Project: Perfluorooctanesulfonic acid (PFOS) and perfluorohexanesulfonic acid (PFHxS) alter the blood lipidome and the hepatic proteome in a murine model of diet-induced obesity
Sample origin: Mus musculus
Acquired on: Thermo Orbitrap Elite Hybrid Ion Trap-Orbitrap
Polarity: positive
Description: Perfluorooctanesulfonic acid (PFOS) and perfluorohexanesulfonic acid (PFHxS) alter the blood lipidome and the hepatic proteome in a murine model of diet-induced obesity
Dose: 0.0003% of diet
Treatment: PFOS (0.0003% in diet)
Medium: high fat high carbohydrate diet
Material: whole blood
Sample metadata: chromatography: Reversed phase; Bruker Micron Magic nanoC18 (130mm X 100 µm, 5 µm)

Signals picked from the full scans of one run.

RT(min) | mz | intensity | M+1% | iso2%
0.18 | 877.186 | 8.5e4 | - | -
0.18 | 568.047 | 4.4e4 | - | -
0.25 | 457.099 | 3.6e5 | - | -
0.25 | 533.097 | 2.4e5 | - | -
0.25 | 475.055 | 2.2e5 | - | -
0.25 | 641.066 | 2.0e5 | - | -
0.32 | 489.071 | 1.2e6 | 28 | -
0.32 | 566.070 | 2.0e5 | 54 | -
0.37 | 785.182 | 3.0e5 | 41 | -
0.43 | 376.259 | 9.9e6 | 18 | -
0.43 | 398.241 | 8.1e6 | 17 | -
0.43 | 715.086 | 2.0e5 | - | -
0.43 | 579.085 | 1.7e5 | - | -
0.50 | 855.206 | 6.5e7 | 78 | 65
0.50 | 850.251 | 8.0e6 | 75 | 52
0.50 | 799.182 | 3.1e6 | 77 | 57
0.50 | 549.073 | 3.8e5 | - | -
0.50 | 839.232 | 3.3e5 | - | -
0.56 | 355.070 | 1.0e8 | 25 | 17
0.56 | 815.213 | 3.2e7 | 75 | 54
0.56 | 351.091 | 1.6e7 | 4 | 10
0.56 | 1037.269 | 1.3e7 | 104 | 92
0.56 | 431.086 | 1.2e7 | - | -
0.56 | 577.126 | 6.9e6 | 41 | 27
0.56 | 1041.266 | 4.0e6 | 43 | -
0.56 | 489.055 | 3.5e6 | - | -
0.56 | 563.089 | 2.6e6 | 33 | 26
0.56 | 400.985 | 2.6e6 | 28 | 16
0.56 | 352.090 | 2.0e6 | - | -
0.56 | 427.089 | 2.0e6 | 19 | -
0.56 | 358.066 | 2.0e6 | - | -
0.56 | 475.003 | 1.7e6 | - | -
0.56 | 531.118 | 1.2e6 | - | -
0.56 | 505.088 | 1.0e6 | - | -
0.56 | 639.088 | 9.5e5 | 43 | -
0.56 | 418.995 | 9.4e5 | 36 | 21
0.56 | 864.265 | 6.1e5 | 60 | 52
0.56 | 473.076 | 5.1e5 | - | -
0.56 | 402.964 | 4.2e5 | - | -
0.56 | 1044.264 | 4.2e5 | - | -
